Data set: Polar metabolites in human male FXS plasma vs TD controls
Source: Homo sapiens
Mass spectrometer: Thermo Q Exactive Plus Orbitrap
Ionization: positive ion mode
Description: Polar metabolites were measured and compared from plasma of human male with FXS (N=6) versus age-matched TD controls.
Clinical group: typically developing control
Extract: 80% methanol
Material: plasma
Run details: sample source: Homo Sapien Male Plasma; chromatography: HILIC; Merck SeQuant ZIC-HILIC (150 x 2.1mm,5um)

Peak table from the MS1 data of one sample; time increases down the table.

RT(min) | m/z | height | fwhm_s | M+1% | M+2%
14.98 | 142.106 | 5.7e4 | 75 | - | -
14.98 | 144.102 | 5.1e4 | 48 | - | -
15.00 | 126.103 | 3.1e5 | 20 | - | -
15.00 | 123.051 | 4.6e4 | 10 | - | -
15.03 | 127.050 | 4.4e4 | 12 | - | -
15.03 | 374.903 | 4.3e4 | 19 | - | -
15.03 | 192.138 | 4.2e4 | 17 | - | -
15.03 | 195.134 | 3.9e4 | 10 | - | -
15.03 | 172.112 | 3.9e4 | 17 | - | -
15.05 | 959.326 | 1.2e5 | 14 | - | -
15.08 | 195.113 | 6.0e4 | 45 | - | -
15.08 | 167.118 | 4.4e4 | 32 | - | -
15.10 | 119.085 | 9.6e4 | 12 | - | -
15.10 | 915.893 | 9.0e4 | 9 | - | -
15.10 | 168.113 | 5.0e4 | 30 | - | -
15.10 | 112.112 | 5.0e4 | 32 | - | -
15.10 | 97.040 | 4.8e4 | 42 | - | -
15.10 | 197.008 | 3.6e4 | 19 | - | -
15.12 | 124.041 | 1.4e5 | 54 | - | -
15.12 | 966.717 | 8.4e4 | 20 | - | -
15.12 | 169.133 | 4.6e4 | 12 | - | -
15.15 | 909.046 | 6.8e4 | 7 | - | -
15.15 | 118.083 | 4.9e4 | 7 | - | -
15.17 | 915.681 | 1.1e5 | 32 | - | -
15.17 | 250.176 | 4.6e4 | 16 | - | -
15.20 | 134.118 | 5.0e4 | 70 | - | -
15.22 | 378.900 | 5.4e4 | 48 | - | -
15.22 | 91.095 | 5.3e4 | 32 | - | -
15.24 | 780.908 | 6.9e4 | 12 | - | -
15.24 | 122.086 | 3.9e4 | 13 | - | -
15.27 | 908.995 | 1.3e5 | 23 | - | -
15.27 | 119.085 | 9.8e4 | 20 | - | -
15.27 | 105.106 | 7.1e4 | 36 | - | -
15.29 | 239.160 | 5.3e4 | 54 | - | -
15.29 | 156.042 | 5.1e4 | 9 | - | -
15.29 | 150.112 | 4.1e4 | 10 | - | -
15.32 | 966.329 | 1.4e5 | 14 | - | -
15.32 | 959.382 | 1.2e5 | 17 | - | -
15.32 | 915.628 | 1.1e5 | 13 | - | -
15.32 | 310.114 | 5.3e4 | 19 | - | -
15.32 | 180.044 | 4.1e4 | 26 | - | -
15.32 | 115.095 | 3.8e4 | 7 | - | -
15.32 | 151.061 | 3.7e4 | 14 | - | -
15.34 | 966.439 | 2.2e5 | 9 | - | -
15.34 | 317.934 | 5.3e4 | 14 | - | -
15.34 | 183.113 | 4.8e4 | 10 | - | -
15.34 | 375.013 | 4.2e4 | 14 | - | -
15.34 | 189.160 | 4.2e4 | 12 | - | -
15.37 | 184.108 | 3.9e4 | 12 | - | -
15.39 | 966.272 | 5.6e4 | 9 | - | -
15.44 | 148.108 | 4.4e4 | 20 | - | -
15.44 | 193.122 | 4.2e4 | 14 | - | -
15.44 | 198.123 | 4.0e4 | 26 | - | -
15.46 | 105.106 | 6.8e4 | 25 | - | -
15.46 | 270.109 | 4.0e4 | 17 | - | -
15.49 | 122.006 | 5.0e4 | 68 | - | -
15.49 | 133.101 | 4.4e4 | 13 | - | -
15.51 | 915.841 | 1.0e5 | 9 | - | -
15.51 | 908.782 | 1.0e5 | 14 | - | -
15.51 | 966.606 | 9.6e4 | 23 | - | -
15.51 | 230.139 | 4.0e4 | 9 | - | -
15.53 | 188.092 | 5.8e4 | 17 | - | -
15.53 | 204.086 | 5.6e4 | 38 | - | -
15.53 | 168.113 | 5.2e4 | 14 | - | -
15.53 | 138.066 | 4.3e4 | 28 | - | -
15.53 | 101.060 | 4.2e4 | 9 | - | -
15.53 | 202.107 | 3.9e4 | 12 | - | -
15.56 | 127.058 | 4.3e4 | 16 | - | -
15.58 | 119.085 | 9.7e4 | 9 | - | -
15.58 | 966.385 | 9.2e4 | 36 | - | -
15.58 | 136.097 | 5.1e4 | 45 | - | -
15.61 | 959.437 | 1.1e5 | 39 | - | -
15.61 | 915.575 | 7.7e4 | 12 | - | -
15.61 | 959.381 | 7.4e4 | 12 | - | -
15.63 | 959.326 | 8.4e4 | 17 | - | -
15.65 | 97.040 | 4.3e4 | 30 | - | -
15.68 | 966.495 | 8.6e4 | 43 | - | -
15.68 | 959.268 | 8.0e4 | 9 | - | -
15.68 | 120.091 | 5.4e4 | 19 | - | -
15.68 | 166.064 | 5.0e4 | 30 | - | -
15.68 | 169.133 | 4.7e4 | 29 | - | -
15.70 | 959.214 | 9.7e4 | 10 | - | -
15.70 | 136.076 | 4.6e4 | 48 | - | -
15.75 | 126.103 | 3.0e5 | 39 | - | -
15.75 | 119.086 | 1.2e5 | 10 | - | -
15.75 | 156.042 | 7.3e4 | 9 | - | -
15.75 | 966.773 | 7.0e4 | 22 | - | -
15.75 | 112.112 | 4.9e4 | 38 | - | -
15.75 | 297.960 | 4.6e4 | 22 | - | -
15.78 | 966.663 | 1.2e5 | 12 | - | -
15.78 | 155.990 | 3.9e4 | 17 | - | -
15.80 | 192.138 | 4.6e4 | 16 | - | -
15.82 | 79.042 | 4.2e4 | 33 | - | -
15.82 | 218.984 | 3.7e4 | 7 | - | -
15.87 | 119.085 | 1.0e5 | 9 | - | -
15.87 | 959.380 | 9.4e4 | 14 | - | -
15.87 | 128.107 | 4.2e4 | 49 | - | -
15.90 | 120.081 | 3.7e4 | 14 | - | -
15.92 | 211.107 | 3.9e4 | 10 | - | -
15.94 | 908.993 | 6.8e4 | 17 | - | -
15.94 | 352.921 | 4.4e4 | 10 | - | -
15.94 | 105.074 | 4.1e4 | 16 | - | -
15.97 | 120.091 | 4.4e4 | 9 | - | -
15.97 | 184.108 | 4.3e4 | 17 | - | -
15.97 | 147.983 | 3.9e4 | 19 | - | -
15.99 | 119.086 | 1.2e5 | 12 | - | -
15.99 | 915.679 | 7.9e4 | 17 | - | -
15.99 | 206.025 | 5.9e4 | 20 | - | -
15.99 | 158.117 | 4.3e4 | 13 | - | -
16.02 | 88.079 | 8.3e4 | 33 | - | -
16.02 | 74.099 | 6.3e4 | 16 | - | -
16.02 | 352.971 | 4.1e4 | 13 | - | -
16.02 | 123.052 | 3.5e4 | 20 | - | -
16.04 | 118.091 | 6.8e4 | 42 | - | -
16.04 | 123.060 | 4.8e4 | 26 | - | -
16.04 | 193.122 | 4.5e4 | 16 | - | -
16.07 | 235.913 | 5.2e4 | 10 | - | -
16.07 | 189.160 | 4.6e4 | 10 | - | -
16.09 | 105.106 | 6.4e4 | 6 | - | -
16.09 | 118.090 | 5.9e4 | 12 | - | -
16.09 | 375.013 | 4.6e4 | 42 | - | -
16.11 | 966.662 | 6.8e4 | 26 | - | -
16.14 | 148.108 | 3.9e4 | 14 | - | -
16.14 | 180.102 | 3.8e4 | 13 | - | -
16.14 | 168.065 | 3.7e4 | 9 | - | -
16.16 | 75.094 | 4.9e4 | 19 | - | -
16.19 | 126.103 | 2.8e5 | 30 | - | -
16.19 | 122.077 | 4.1e4 | 13 | - | -
16.19 | 147.068 | 4.0e4 | 17 | - | -
16.21 | 115.095 | 4.6e4 | 20 | - | -
16.21 | 352.921 | 4.5e4 | 13 | - | -
16.21 | 178.035 | 4.3e4 | 16 | - | -
16.21 | 186.076 | 3.9e4 | 13 | - | -
16.21 | 109.101 | 3.9e4 | 14 | - | -
16.23 | 126.066 | 4.1e4 | 17 | - | -
16.23 | 205.086 | 3.6e4 | 10 | - | -
16.26 | 230.150 | 3.5e4 | 13 | - | -
16.28 | 154.097 | 4.0e4 | 17 | - | -
16.31 | 966.326 | 6.6e4 | 12 | - | -
16.31 | 87.044 | 4.2e4 | 10 | - | -
16.33 | 88.079 | 7.3e4 | 13 | - | -
16.33 | 91.095 | 5.0e4 | 32 | - | -
16.35 | 908.995 | 5.4e4 | 10 | - | -
16.35 | 165.102 | 4.7e4 | 23 | - | -
16.38 | 180.138 | 4.5e4 | 22 | - | -
